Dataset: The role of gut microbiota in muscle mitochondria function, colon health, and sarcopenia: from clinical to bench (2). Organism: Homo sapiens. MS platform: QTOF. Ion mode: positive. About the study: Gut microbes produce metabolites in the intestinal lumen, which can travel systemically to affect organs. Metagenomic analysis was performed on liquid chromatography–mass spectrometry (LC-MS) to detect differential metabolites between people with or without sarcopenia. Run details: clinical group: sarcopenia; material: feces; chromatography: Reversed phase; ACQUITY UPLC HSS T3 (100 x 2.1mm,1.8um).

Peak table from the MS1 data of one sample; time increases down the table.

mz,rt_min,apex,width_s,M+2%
512.873,0.71,1.7e3,2,-
334.892,0.71,1.7e3,2,-
392.906,0.71,1.7e3,4,-
610.849,0.71,1.2e3,2,-
528.847,0.71,8.3e2,2,-
365.036,0.71,5.6e2,3,-
465.010,0.71,4.9e2,3,-
642.992,0.71,4.0e2,2,-
84.911,0.71,3.6e2,2,-
227.116,0.72,9.0e2,4,-
212.842,0.72,7.5e2,3,-
560.989,0.72,3.5e2,2,-
321.001,0.72,3.3e2,2,-
418.978,0.72,2.9e2,2,-
296.066,0.74,1.5e3,2,-
165.967,0.74,7.2e2,4,-
114.893,0.74,7.1e2,3,-
236.079,0.74,3.9e2,2,-
112.896,0.75,1.1e3,6,-
252.015,0.75,6.4e2,5,-
223.972,0.75,3.5e2,2,-
236.044,0.76,5.9e2,3,-
94.041,0.76,2.7e2,3,-
188.175,0.76,1.4e3,2,-
200.068,0.76,8.7e2,4,-
60.082,0.76,4.2e2,4,-
69.070,0.76,3.0e2,3,-
197.990,0.77,4.2e2,4,-
261.928,0.77,4.2e2,5,-
414.895,0.79,6.3e2,2,-
334.891,0.79,5.6e2,2,-
318.918,0.79,5.6e2,2,-
300.946,0.79,3.8e2,2,-
268.231,0.81,1.6e3,2,-
193.998,0.81,1.2e3,2,-
191.982,0.81,1.1e3,2,-
184.073,0.81,1.0e3,2,-
140.995,0.81,8.5e2,4,-
125.000,0.81,5.1e2,2,-
187.112,0.81,1.9e3,2,-
183.111,0.81,1.3e3,2,-
201.159,0.81,1.1e3,3,-
143.118,0.82,1.3e3,3,-
213.123,0.82,6.8e2,4,-
189.160,0.82,6.3e2,4,-
123.092,0.82,4.8e2,2,-
135.091,0.82,4.5e2,2,-
116.107,0.82,4.2e2,2,-
171.113,0.82,4.0e2,2,-
70.065,0.83,1.4e3,3,-
246.181,0.83,1.2e3,1,-
149.107,0.83,1.2e3,3,-
144.102,0.83,1.0e3,3,-
148.060,0.83,1.0e3,2,-
138.055,0.83,1.0e3,2,-
287.244,0.83,1.0e3,3,-
363.068,0.83,7.7e2,4,-
162.112,0.83,7.4e2,2,-
124.039,0.83,7.0e2,2,-
154.097,0.83,4.4e2,2,-
219.133,0.83,3.3e2,2,-
139.050,0.84,2.0e3,2,-
100.076,0.84,1.7e3,3,-
55.055,0.84,1.6e3,2,-
87.044,0.84,1.4e3,3,-
189.123,0.84,1.1e3,2,-
83.050,0.84,8.5e2,2,-
137.071,0.84,8.2e2,2,-
203.140,0.84,8.0e2,2,-
128.107,0.84,5.5e2,2,-
102.056,0.84,4.8e2,3,-
158.081,0.84,4.8e2,2,-
103.040,0.84,4.5e2,2,-
114.092,0.84,4.4e2,2,-
126.091,0.84,4.2e2,2,-
217.155,0.85,1.7e3,2,-
245.150,0.85,1.5e3,2,-
246.108,0.85,1.1e3,2,-
205.047,0.85,6.7e2,4,-
241.155,0.85,6.4e2,2,-
227.139,0.85,5.4e2,3,-
176.128,0.85,4.1e2,2,-
157.134,0.86,1.3e3,3,-
439.120,0.86,9.9e2,2,-
204.134,0.86,9.3e2,2,-
182.081,0.86,4.1e2,8,-
158.118,0.86,4.0e2,2,-
203.087,0.87,1.7e3,2,-
351.105,0.87,1.2e3,2,-
274.069,0.87,1.0e3,3,-
189.073,0.87,8.3e2,7,-
175.001,0.87,3.1e2,2,-
129.139,0.88,1.7e3,3,-
147.169,0.88,9.6e2,3,-
112.112,0.88,9.3e2,2,-
245.233,0.88,5.1e2,3,-
129.514,0.89,1.9e3,6,-
243.017,0.89,1.8e3,4,-
82.997,0.89,1.8e3,5,-
401.002,0.89,1.7e3,2,-
385.029,0.89,9.9e2,3,-
322.989,0.89,7.3e2,3,-
225.010,0.89,6.5e2,2,-
338.965,0.89,6.4e2,2,-
130.513,0.89,4.4e2,4,-
412.992,0.90,1.6e3,3,-
240.987,0.90,1.6e3,3,-
116.977,0.90,1.5e3,4,-
74.983,0.90,1.3e3,6,-
119.118,0.90,1.1e3,4,-
256.965,0.90,1.1e3,2,-
122.500,0.90,1.1e3,6,-
112.087,0.90,1.0e3,4,-
416.978,0.90,9.9e2,2,-
274.966,0.90,8.0e2,4,-
317.040,0.90,5.2e2,5,-
102.970,0.90,4.6e2,7,-
200.151,0.90,4.1e2,2,-
196.957,0.90,3.6e2,5,-
90.507,0.91,1.7e3,6,-
333.017,0.91,1.3e3,5,-
180.981,0.91,1.1e3,6,-
83.493,0.91,1.0e3,6,-
122.002,0.91,7.6e2,7,-
194.962,0.91,7.4e2,12,-
138.000,0.91,6.5e2,13,-
117.022,0.91,6.1e2,5,-
60.082,0.91,5.5e2,2,-
73.975,0.91,5.3e2,5,-
171.149,0.91,1.7e3,4,-
230.959,0.91,4.7e2,12,-
367.953,0.91,3.7e2,10,-
81.991,0.92,1.1e3,6,-
74.479,0.92,8.4e2,6,-
162.149,0.92,5.6e2,3,-
159.028,0.92,3.2e2,3,-
292.994,0.92,3.0e2,3,-
242.000,0.93,1.2e3,6,-
137.046,0.93,1.1e3,8,-
214.981,0.93,4.5e2,6,-
183.111,0.94,1.4e3,3,-
152.071,0.94,1.4e3,3,-
169.097,0.94,1.4e3,3,-
213.123,0.94,1.3e3,3,-
98.993,0.94,9.7e2,13,-
123.055,0.95,1.6e3,2,-
187.108,0.95,7.8e2,4,-
51.477,0.95,6.9e2,13,-
98.497,0.95,6.7e2,12,-
243.134,0.95,4.2e2,2,-
219.133,0.95,4.1e2,4,-
335.991,0.95,3.9e2,4,-
236.176,0.95,3.2e2,2,-
99.991,0.95,3.0e2,6,-
225.123,0.95,3.0e2,2,-
124.039,0.96,1.8e3,4,-
351.975,0.96,9.7e2,7,-
179.964,0.96,7.2e2,9,-
87.044,0.96,6.0e2,3,-
189.160,0.96,5.4e2,2,-
137.503,0.96,5.1e2,11,-
272.975,0.96,3.3e2,7,-
50.973,0.96,3.1e2,8,-
100.076,0.96,1.9e3,6,-
98.097,0.96,1.5e3,3,-
131.118,0.96,1.2e3,2,-
227.139,0.96,1.2e3,2,-
114.092,0.96,1.1e3,2,-
116.107,0.96,9.9e2,3,-
216.207,0.96,8.5e2,2,-
82.021,0.96,3.0e2,4,-
203.175,0.97,9.0e2,2,-
153.102,0.97,5.4e2,10,-
239.140,0.97,4.0e2,2,-
292.953,0.97,2.6e2,3,-
201.159,0.98,1.5e3,3,-
61.012,0.98,1.2e3,13,-
329.988,0.98,1.2e3,7,-
135.091,0.98,1.0e3,4,-
130.050,0.98,6.0e2,6,-
138.092,0.98,3.7e2,2,-
409.962,0.98,2.3e2,3,-
55.055,0.99,1.1e3,3,-
150.951,0.99,6.8e2,7,-
83.050,0.99,6.5e2,4,-
148.971,0.99,3.9e2,6,-
62.019,0.99,3.9e2,9,-
102.056,0.99,3.8e2,5,-
223.022,0.99,3.8e2,4,-
144.989,1.00,1.3e3,7,-
270.975,1.00,7.0e2,9,-
75.027,1.00,5.4e2,4,-
249.979,1.00,4.4e2,8,-
121.011,1.00,2.5e2,2,-
209.964,1.01,1.0e3,11,-
144.048,1.01,9.4e2,3,-
182.116,1.01,5.4e2,3,-
98.470,1.01,5.4e2,8,-
78.014,1.01,4.3e2,6,-
141.102,1.01,2.6e2,2,-
117.055,1.01,9.0e2,2,-
123.092,1.01,9.0e2,6,-
65.994,1.01,7.9e2,11,-
129.103,1.01,3.3e2,3,-
260.197,1.02,8.4e2,4,-
213.123,1.02,4.9e2,3,-
196.958,1.02,2.9e2,4,-
158.118,1.03,1.6e3,2,-
69.070,1.03,6.0e2,6,-
253.972,1.03,3.8e2,4,-
217.155,1.03,3.3e2,3,-
105.982,1.04,1.5e3,9,-
171.150,1.04,1.4e3,3,-
128.107,1.04,1.1e3,4,-
197.127,1.04,1.0e3,4,-
140.107,1.04,8.7e2,3,-
216.171,1.04,4.5e2,2,-
122.500,1.04,2.7e2,4,-
137.107,1.05,1.0e3,6,-
167.118,1.05,6.8e2,4,-
176.165,1.05,4.9e2,2,-
99.092,1.06,9.3e2,3,-
292.150,1.06,3.4e2,2,-
491.246,1.06,1.4e3,4,-
331.234,1.07,3.1e2,4,-
95.061,1.08,1.3e3,7,-
205.119,1.08,4.1e2,2,-
185.129,1.10,7.2e2,4,-
125.107,1.11,1.3e3,5,-
96.045,1.11,1.2e3,3,-
173.165,1.11,6.8e2,3,-
317.217,1.11,4.1e2,5,-
179.118,1.11,2.6e2,2,-
210.112,1.11,1.7e3,3,-
118.086,1.11,1.2e3,7,-
226.107,1.12,1.5e3,3,-
175.107,1.12,1.4e3,3,-
215.139,1.12,1.3e3,6,-
212.139,1.12,1.3e3,4,-
168.065,1.12,1.2e3,3,-
195.113,1.12,1.2e3,4,-
102.055,1.12,8.3e2,5,-
56.050,1.12,8.2e2,2,-
188.128,1.12,8.1e2,2,-
251.175,1.12,7.8e2,2,-
318.119,1.12,7.1e2,2,-
327.191,1.12,7.0e2,3,-
80.050,1.12,7.0e2,2,-
199.108,1.12,7.0e2,4,-
389.240,1.12,6.8e2,3,-
292.149,1.12,6.2e2,3,-
154.087,1.12,5.8e2,9,-
129.103,1.12,5.4e2,5,-
211.115,1.12,5.3e2,2,-
171.113,1.12,4.7e2,12,-
227.105,1.12,4.6e2,3,-
237.124,1.12,4.5e2,12,-
110.060,1.12,4.4e2,2,-
200.176,1.12,4.0e2,2,-
423.147,1.12,3.9e2,5,-
207.113,1.12,3.4e2,2,-
359.265,1.12,3.1e2,2,-
283.127,1.12,3.1e2,2,-
235.118,1.12,2.6e2,3,-
241.128,1.13,1.9e3,3,-
200.102,1.13,1.9e3,4,-
203.139,1.13,1.7e3,3,-
227.139,1.13,1.7e3,3,-
231.144,1.13,1.6e3,3,-
244.129,1.13,1.5e3,3,-
372.222,1.13,1.4e3,2,-
116.070,1.13,1.4e3,4,-
123.044,1.13,1.3e3,3,-
282.119,1.13,1.2e3,3,-
268.140,1.13,1.1e3,2,-
212.091,1.13,1.0e3,3,-
217.119,1.13,1.0e3,3,-
110.035,1.13,9.2e2,3,-
256.120,1.13,8.2e2,4,-
144.102,1.13,8.1e2,3,-
230.150,1.13,7.6e2,3,-
247.165,1.13,7.5e2,2,-
213.123,1.13,6.9e2,18,-
255.134,1.13,6.9e2,3,-
246.145,1.13,6.8e2,4,-
119.035,1.13,6.7e2,2,-
160.109,1.13,6.6e2,4,-
224.092,1.13,6.6e2,6,-
181.097,1.13,6.3e2,3,-
260.160,1.13,6.3e2,2,-
91.055,1.13,6.3e2,3,-
174.114,1.13,5.9e2,2,-
176.128,1.13,5.8e2,4,-
269.155,1.13,5.5e2,4,-
273.145,1.13,5.5e2,2,-
259.165,1.13,5.3e2,3,-
351.105,1.13,5.0e2,3,-
258.145,1.13,5.0e2,8,-
94.041,1.13,4.9e2,6,-
190.107,1.13,4.8e2,4,-
254.103,1.13,4.8e2,2,-
201.124,1.13,4.5e2,20,-
239.140,1.13,4.1e2,3,-
164.073,1.13,4.0e2,2,-
194.081,1.13,3.7e2,3,-
253.154,1.13,3.7e2,5,-
270.136,1.13,3.2e2,2,-
228.137,1.13,3.0e2,2,-
126.066,1.14,1.2e3,4,-
335.132,1.14,1.1e3,3,-
348.176,1.14,1.0e3,4,-
236.113,1.14,8.2e2,2,-
119.049,1.14,6.3e2,3,-
162.058,1.14,5.4e2,2,-
235.014,1.14,5.4e2,2,-
308.160,1.14,5.1e2,3,-
199.143,1.14,4.9e2,3,-
190.071,1.14,4.8e2,4,-
242.104,1.14,4.5e2,8,-
266.113,1.14,4.4e2,2,-
375.188,1.14,4.2e2,2,-
144.048,1.14,4.1e2,2,-
95.049,1.14,3.8e2,2,-
360.165,1.14,3.6e2,2,-
166.087,1.14,3.4e2,6,-
358.160,1.14,3.3e2,2,-
163.061,1.14,2.8e2,2,-
186.123,1.15,1.7e3,4,-
130.050,1.15,1.1e3,4,-
220.119,1.15,1.1e3,4,-
330.156,1.15,9.5e2,4,-
258.106,1.15,9.0e2,5,-
288.196,1.15,8.9e2,4,-
212.053,1.15,7.6e2,3,-
113.034,1.15,5.7e2,2,-
203.090,1.15,5.4e2,3,-
294.118,1.15,3.6e2,2,-
297.145,1.15,3.6e2,10,-
290.169,1.15,3.4e2,4,-
84.045,1.15,1.4e3,9,-
226.144,1.15,1.0e3,4,-
215.102,1.15,9.6e2,5,-
245.159,1.15,7.4e2,3,-
197.092,1.15,7.3e2,4,-
261.094,1.15,6.7e2,6,-
276.107,1.15,6.6e2,3,-
375.225,1.15,5.2e2,8,-
184.099,1.15,4.3e2,4,-
89.043,1.15,4.1e2,3,-
51.477,1.15,4.0e2,2,-
143.082,1.15,3.0e2,3,-
247.129,1.16,1.9e3,5,-
192.962,1.16,1.7e3,17,-
180.102,1.16,1.3e3,5,-
316.100,1.16,6.6e2,3,-
143.118,1.16,6.3e2,4,-
237.086,1.16,5.5e2,3,-
276.155,1.16,5.3e2,7,-
177.993,1.16,5.2e2,20,-
147.115,1.16,3.9e2,15,-
229.118,1.17,1.3e3,6,-
77.039,1.17,6.0e2,4,-
269.112,1.17,4.5e2,5,-
312.146,1.17,4.2e2,11,-
258.992,1.17,2.7e2,2,-
261.144,1.18,9.6e2,7,-
167.056,1.18,7.7e2,2,-
473.305,1.18,5.5e2,2,-
233.101,1.18,4.3e2,4,-
446.259,1.19,9.2e2,4,-
214.093,1.19,8.8e2,3,-
231.135,1.19,8.1e2,3,-
268.025,1.19,5.0e2,3,-
323.047,1.19,3.8e2,4,-
126.022,1.19,3.8e2,6,-
301.143,1.20,1.4e3,3,-
305.055,1.20,1.4e3,4,-
226.116,1.20,9.0e2,3,-
308.083,1.20,8.7e2,5,-
176.065,1.20,7.2e2,4,-
188.092,1.20,6.6e2,3,-
379.157,1.20,6.4e2,2,-
248.063,1.20,6.1e2,4,-
246.042,1.20,5.4e2,4,-
308.120,1.20,4.8e2,3,-
103.123,1.20,4.7e2,4,-
98.060,1.20,4.6e2,6,-
252.051,1.20,3.6e2,3,-
201.045,1.20,2.9e2,2,-
170.081,1.20,7.7e2,3,-
145.098,1.20,7.2e2,2,-
233.044,1.20,6.9e2,4,-
209.089,1.20,6.6e2,3,-
266.186,1.20,5.5e2,5,-
240.123,1.20,4.9e2,7,-
214.119,1.20,3.8e2,5,-
340.196,1.20,3.8e2,3,-
158.025,1.20,2.8e2,3,-
158.081,1.21,1.3e3,3,-
286.140,1.21,1.2e3,7,-
